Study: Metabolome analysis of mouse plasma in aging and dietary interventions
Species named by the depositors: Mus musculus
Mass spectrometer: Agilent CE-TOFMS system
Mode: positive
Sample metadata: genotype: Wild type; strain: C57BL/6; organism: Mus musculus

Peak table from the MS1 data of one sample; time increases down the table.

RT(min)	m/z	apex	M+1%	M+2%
25.21	69.000	5.2e3	-	-
25.21	67.342	2.7e3	-	-
25.26	66.408	6.0e3	-	-
25.27	66.230	8.4e3	-	-
25.27	135.028	2.9e3	-	-
25.28	182.033	3.5e3	-	-
25.31	297.245	2.8e3	-	-
25.34	65.996	9.7e3	-	-
25.37	65.977	9.0e3	-	-
25.38	66.029	9.1e3	-	-
25.39	66.521	5.1e3	-	-
25.39	457.346	2.7e3	-	-
25.40	66.917	3.4e3	-	-
25.41	64.020	3.0e3	-	-
25.44	107.073	3.6e3	-	-
25.44	83.149	2.6e3	-	-
25.44	51.106	2.5e3	-	-
25.46	67.342	2.7e3	-	-
25.46	197.229	2.7e3	-	-
25.47	425.219	7.1e3	-	-
25.49	66.230	8.5e3	-	-
25.49	164.984	2.6e3	-	-
25.50	65.982	9.2e3	-	-
25.50	117.008	2.9e3	-	-
25.51	93.049	2.9e3	-	-
25.53	66.418	6.0e3	-	-
25.55	297.239	2.7e3	-	-
25.56	66.343	6.7e3	-	-
25.57	107.072	3.7e3	-	-
25.57	66.992	3.2e3	-	-
25.58	66.851	3.6e3	-	-
25.59	66.597	4.7e3	-	-
25.60	66.620	4.5e3	-	-
25.61	65.902	1.0e4	-	-
25.61	67.021	3.3e3	-	-
25.61	67.238	3.0e3	-	-
25.61	83.149	2.6e3	-	-
25.65	67.163	4.1e3	-	-
25.66	66.033	8.7e3	-	-
25.66	66.823	3.7e3	-	-
25.68	66.230	8.5e3	-	-
25.70	153.031	7.3e3	-	-
25.70	67.025	3.3e3	-	-
25.71	116.996	5.7e3	-	-
25.73	68.997	5.9e3	-	-
25.74	66.465	5.7e3	-	-
25.74	66.644	4.3e3	-	-
25.74	135.027	3.2e3	-	-
25.77	66.794	3.7e3	-	-
25.78	68.019	4.2e3	-	-
25.79	64.019	3.0e3	-	-
25.80	66.512	5.2e3	-	-
25.81	297.239	2.9e3	-	-
25.83	55.037	1.0e4	-	-
25.84	66.667	4.5e3	-	-
25.84	267.229	2.7e3	-	-
25.86	93.049	2.9e3	-	-
25.87	97.171	4.1e3	-	-
25.87	66.738	4.1e3	-	-
25.87	66.940	3.4e3	-	-
25.89	67.190	3.3e3	-	-
25.89	385.298	2.6e3	-	-
25.91	65.883	1.1e4	-	-
25.93	425.219	6.9e3	24	-
25.94	66.361	6.2e3	-	-
25.95	66.573	4.8e3	-	-
25.97	55.037	1.1e4	-	-
25.97	297.239	3.2e3	-	-
25.98	66.615	4.9e3	-	-
25.99	68.023	4.0e3	-	-
25.99	66.954	3.2e3	-	-
25.99	297.245	2.7e3	-	-
25.99	64.979	2.7e3	-	-
26.00	165.059	5.3e3	-	-
26.01	66.029	8.6e3	-	-
26.03	84.959	2.7e3	-	-
26.04	75.080	5.7e3	-	-
26.04	67.026	3.2e3	-	-
26.04	377.323	2.9e3	-	-
26.06	67.285	2.8e3	-	-
26.07	107.073	3.6e3	-	-
26.07	68.076	3.0e3	-	-
26.07	83.149	2.7e3	-	-
26.09	162.991	4.6e3	-	-
26.09	107.069	3.7e3	-	-
26.13	65.977	8.9e3	-	-
26.15	68.014	3.7e3	-	-
26.18	66.437	5.6e3	-	-
26.18	66.521	5.3e3	-	-
26.18	64.980	2.7e3	-	-
26.19	151.089	4.5e3	-	-
26.20	68.069	2.9e3	-	-
26.21	67.021	3.2e3	-	-
26.23	66.672	4.3e3	-	-
26.24	66.794	3.8e3	-	-
26.26	66.714	4.1e3	-	-
26.26	385.291	2.8e3	28	-
26.27	65.949	9.6e3	-	-
26.28	66.418	5.9e3	-	-
26.29	66.296	7.2e3	-	-
26.29	297.239	3.1e3	-	-
26.29	87.080	2.9e3	-	-
26.31	107.073	3.6e3	-	-
26.33	369.296	4.4e3	-	-
26.36	66.926	3.4e3	-	-
26.36	93.049	3.2e3	-	-
26.36	67.228	3.0e3	-	-
26.37	97.172	4.0e3	-	-
26.37	107.069	3.9e3	-	-
26.37	135.024	3.0e3	-	-
26.41	116.991	5.7e3	-	-
26.41	162.991	4.6e3	-	-
26.44	151.095	4.1e3	-	-
26.45	65.996	9.2e3	-	-
26.48	65.963	9.8e3	-	-
26.48	66.851	3.6e3	-	-
26.50	66.710	4.2e3	-	-
26.50	147.041	2.8e3	-	-
26.51	66.907	3.4e3	-	-
26.53	67.294	2.7e3	-	-
26.55	135.027	2.9e3	-	-
26.57	66.418	5.9e3	-	-
26.57	457.353	3.1e3	-	-
26.59	107.072	3.8e3	-	-
26.60	66.658	4.7e3	-	-
26.61	65.939	1.0e4	-	-
26.61	66.230	8.6e3	-	-
26.61	162.995	4.5e3	-	-
26.63	116.996	5.5e3	-	-
26.63	66.747	4.1e3	-	-
26.63	165.003	4.0e3	-	-
26.64	97.172	3.9e3	-	-
26.64	84.961	3.0e3	-	-
26.66	51.106	2.6e3	-	-
26.69	425.213	6.7e3	-	-
26.73	66.029	8.8e3	-	-
26.73	182.033	3.7e3	-	-
26.73	135.023	3.3e3	-	-
26.75	107.069	4.2e3	-	-
26.77	68.016	3.7e3	-	-
26.81	135.027	3.2e3	-	-
26.83	93.052	3.2e3	-	-
26.85	66.024	8.8e3	-	-
26.85	425.220	6.7e3	-	-
26.85	67.385	2.5e3	-	-
26.89	107.073	3.8e3	-	-
26.90	153.035	6.7e3	-	-
26.90	311.254	5.2e3	-	-
26.91	65.911	1.0e4	-	-
26.91	69.055	7.5e3	-	-
26.93	66.333	6.6e3	-	-
26.94	66.531	5.1e3	-	-
26.94	66.761	4.1e3	-	-
26.95	425.212	6.6e3	-	-
26.96	69.058	7.0e3	-	-
26.96	97.171	6.1e3	-	-
26.96	67.332	2.6e3	-	-
26.97	297.239	2.7e3	-	-
26.97	87.080	2.6e3	-	-
26.99	55.037	1.1e4	-	-
26.99	68.998	6.1e3	-	-
27.03	65.986	9.1e3	-	-
27.04	65.921	9.9e3	-	-
27.06	165.014	2.7e3	-	-
27.07	66.389	6.6e3	-	-
27.07	67.162	3.4e3	-	-
27.08	107.069	3.8e3	-	-
27.09	487.359	3.1e3	-	-
27.13	65.916	1.0e4	-	-
27.14	67.233	2.9e3	-	-
27.15	69.056	7.6e3	-	-
27.15	425.219	6.5e3	-	-
27.18	68.021	4.2e3	-	-
27.19	66.644	4.5e3	-	-
27.20	107.072	3.5e3	-	-
27.23	67.332	2.6e3	-	-
27.24	65.920	1.0e4	-	-
27.26	182.038	2.6e3	-	-
27.26	97.202	2.5e3	-	-
27.27	66.230	8.2e3	-	-
27.29	66.024	8.9e3	-	-
27.29	116.996	5.6e3	-	-
27.34	66.813	4.0e3	-	-
27.34	135.027	3.0e3	-	-
27.37	66.253	7.8e3	-	-
27.37	165.059	5.0e3	-	-
27.38	67.191	3.2e3	-	-
27.39	67.219	3.0e3	-	-
27.41	67.025	3.4e3	-	-
27.43	425.212	6.6e3	-	-
27.46	425.220	6.7e3	-	-
27.47	65.991	9.2e3	-	-
27.47	107.069	3.7e3	-	-
27.47	83.149	2.6e3	-	-
27.48	297.245	2.6e3	-	-
27.49	93.049	2.7e3	-	-
27.51	84.962	3.3e3	-	-
27.54	66.573	4.9e3	-	-
27.55	55.037	1.1e4	-	-
27.56	66.973	3.3e3	-	-
27.58	153.031	7.4e3	-	-
27.59	219.055	5.9e3	-	-
27.59	165.063	5.6e3	-	-
27.59	162.991	5.5e3	-	-
27.59	68.017	4.2e3	-	-
27.60	135.027	3.5e3	-	-
27.60	84.959	2.7e3	-	-
27.61	164.984	2.7e3	-	-
27.63	65.898	1.0e4	-	-
27.63	66.389	6.2e3	-	-
27.66	66.804	3.9e3	-	-
27.66	457.353	3.2e3	-	-
27.67	66.573	4.8e3	-	-
27.67	64.020	3.1e3	-	-
27.67	267.229	2.7e3	-	-
27.68	66.352	6.7e3	-	-
27.68	68.077	2.6e3	-	-
27.69	66.889	3.4e3	-	-
27.69	97.220	2.6e3	-	-
27.73	151.095	4.4e3	-	-
27.73	97.173	4.0e3	-	-
27.73	93.049	2.6e3	-	-
27.75	66.230	8.2e3	-	-
27.77	66.029	8.8e3	-	-
27.81	66.531	5.1e3	-	-
27.84	55.037	1.1e4	-	-
27.84	66.460	5.5e3	-	-
27.87	66.747	4.3e3	-	-
27.87	107.073	3.5e3	-	-
27.88	97.171	9.3e3	-	-
27.88	69.056	8.3e3	-	-
27.88	83.150	3.1e3	-	-
27.89	425.219	6.6e3	-	-
27.89	377.330	3.0e3	-	-
27.95	66.024	9.1e3	-	-
27.96	67.026	3.3e3	-	-
27.96	84.963	2.9e3	-	-
27.97	65.925	1.0e4	-	-
27.99	457.348	2.7e3	-	-
28.00	116.991	6.4e3	-	-
28.03	85.027	5.4e3	-	-
28.05	425.220	6.9e3	-	-
28.05	66.884	3.4e3	-	-
28.05	67.271	2.8e3	-	-
28.06	297.239	2.8e3	-	-
28.08	66.029	8.7e3	-	-
28.08	66.860	3.6e3	-	-
28.09	377.323	3.3e3	-	-
28.10	64.984	2.9e3	-	-
28.11	64.017	3.6e3	-	-
28.13	425.213	6.4e3	-	-
28.13	67.238	3.0e3	-	-
28.14	66.503	5.5e3	-	-
28.14	93.051	3.2e3	-	-
28.15	116.991	5.2e3	-	-
28.15	87.079	2.7e3	-	-
28.16	297.245	2.8e3	-	-
28.17	125.039	3.5e3	-	-
28.18	66.300	7.1e3	-	-
28.18	66.766	3.9e3	-	-
28.19	107.069	4.1e3	-	-
28.20	297.239	2.7e3	-	-
28.24	116.991	5.8e3	-	-
28.24	66.804	3.7e3	-	-
28.24	93.049	3.0e3	-	-
28.25	65.968	9.4e3	-	-
28.25	153.035	6.8e3	-	-
28.27	67.026	3.5e3	-	-
28.29	68.076	2.6e3	-	-
28.33	116.996	5.8e3	-	-
28.33	135.024	3.2e3	-	-
28.33	87.077	2.6e3	-	-
28.34	66.347	6.5e3	-	-
28.34	107.073	3.4e3	-	-
28.36	153.031	7.5e3	-	-
28.38	55.037	1.0e4	-	-
28.38	425.220	6.7e3	-	-
28.40	377.330	3.2e3	-	-
28.40	147.041	2.8e3	-	-
28.41	162.995	3.5e3	-	-
28.44	182.033	3.2e3	-	-
28.45	116.997	4.7e3	-	-
28.47	66.955	3.3e3	-	-
28.49	67.166	3.7e3	-	-
28.50	83.149	2.7e3	-	-
28.51	151.088	4.2e3	-	-
28.51	68.019	4.0e3	-	-
28.51	93.051	3.3e3	-	-
28.55	107.072	3.7e3	-	-
28.56	55.037	1.1e4	-	-
28.59	457.353	3.2e3	-	-
28.61	66.347	6.6e3	-	-
28.61	135.027	3.1e3	-	-
28.64	87.081	3.0e3	-	-
28.66	65.883	1.1e4	-	-
28.67	164.984	2.8e3	-	-
28.69	66.493	5.3e3	-	-
28.70	66.427	5.7e3	-	-
28.70	151.095	4.2e3	-	-
28.73	68.022	4.4e3	-	-
28.75	153.035	6.9e3	-	-
28.76	66.399	6.1e3	-	-
28.76	75.081	6.0e3	-	-
28.76	84.962	3.6e3	-	-
28.76	297.239	2.8e3	-	-
28.77	162.991	4.7e3	-	-
28.77	165.005	2.7e3	-	-
28.78	66.343	6.4e3	-	-
28.79	66.286	7.3e3	-	-
28.79	66.531	5.4e3	-	-
28.79	66.983	3.3e3	-	-
28.83	66.917	3.4e3	-	-
28.84	66.601	5.1e3	-	-
28.88	97.171	3.9e3	-	-
28.89	55.037	1.0e4	-	-
28.89	425.213	6.5e3	-	-
28.90	107.069	3.9e3	-	-
28.91	65.963	9.7e3	-	-
28.97	377.330	3.5e3	-	-
28.98	97.212	2.5e3	-	-
29.00	97.171	3.8e3	-	-
29.00	267.229	2.8e3	-	-
29.01	93.049	2.9e3	-	-
29.06	65.944	9.7e3	-	-
29.06	385.291	2.8e3	-	-
29.07	165.063	5.5e3	-	-
29.07	162.995	3.9e3	-	-
29.07	66.940	3.4e3	-	-
29.08	165.014	2.8e3	-	-
29.09	135.027	3.3e3	-	-
29.11	66.422	6.2e3	-	-
29.13	65.996	8.9e3	-	-
29.13	66.277	7.4e3	-	-
29.13	107.069	3.7e3	-	-
29.14	425.213	6.7e3	-	-
29.20	67.200	3.1e3	-	-
29.25	83.149	2.7e3	-	-
29.26	66.474	5.5e3	-	-
29.27	66.230	8.1e3	-	-
29.27	297.239	2.8e3	-	-
29.29	68.076	2.8e3	-	-
29.30	457.346	3.0e3	-	-
29.33	68.021	4.4e3	-	-
29.34	65.920	1.1e4	-	-
29.35	55.037	1.0e4	-	-
29.36	93.052	3.2e3	-	-
29.36	64.975	2.9e3	-	-
29.37	162.991	4.2e3	-	-
29.37	97.171	4.0e3	-	-
29.39	66.545	5.1e3	-	-
29.41	66.305	7.2e3	-	-
29.41	67.399	2.5e3	-	-
29.44	66.024	9.1e3	-	-
29.44	66.606	4.6e3	-	-
29.44	83.149	2.7e3	-	-
29.45	267.228	2.6e3	-	-
29.47	68.018	3.8e3	-	-
29.50	425.220	6.7e3	-	-
29.50	93.051	3.2e3	-	-
29.51	377.322	3.3e3	-	-
29.54	97.173	4.1e3	-	-
29.57	107.069	4.1e3	-	-
29.58	67.219	2.9e3	-	-
29.63	97.170	4.1e3	-	-
29.63	135.023	2.9e3	-	-
29.63	457.346	2.6e3	-	-
29.66	66.024	8.8e3	-	-
29.68	425.213	6.7e3	-	-
29.69	64.020	3.3e3	-	-
29.71	165.063	5.9e3	-	-
29.71	66.437	5.8e3	-	-
29.71	116.996	5.8e3	-	-
29.71	66.841	3.8e3	-	-
29.71	84.962	2.9e3	-	-
29.74	66.469	5.8e3	-	-
29.79	162.995	4.2e3	-	-
29.79	297.239	2.6e3	-	-
29.80	385.291	2.7e3	-	-
29.81	66.230	8.2e3	-	-
29.81	135.027	3.3e3	-	-
29.83	68.017	4.6e3	-	-
29.85	107.069	4.2e3	-	-
29.88	66.390	6.4e3	-	-
29.88	66.549	4.9e3	-	-
29.89	66.029	8.5e3	-	-
29.90	67.437	2.5e3	-	-
29.93	135.023	2.9e3	-	-
29.96	116.996	5.0e3	-	-
29.97	66.469	5.5e3	-	-
29.98	66.662	4.3e3	-	-
29.99	66.253	7.8e3	-	-
29.99	69.000	5.2e3	-	-
29.99	66.945	3.4e3	-	-
29.99	64.016	3.2e3	-	-
30.03	66.206	9.6e3	-	-
30.03	153.031	7.5e3	-	-
30.03	68.018	4.3e3	-	-
30.04	64.977	2.7e3	-	-
30.05	66.024	8.9e3	-	-
30.05	135.023	3.1e3	-	-
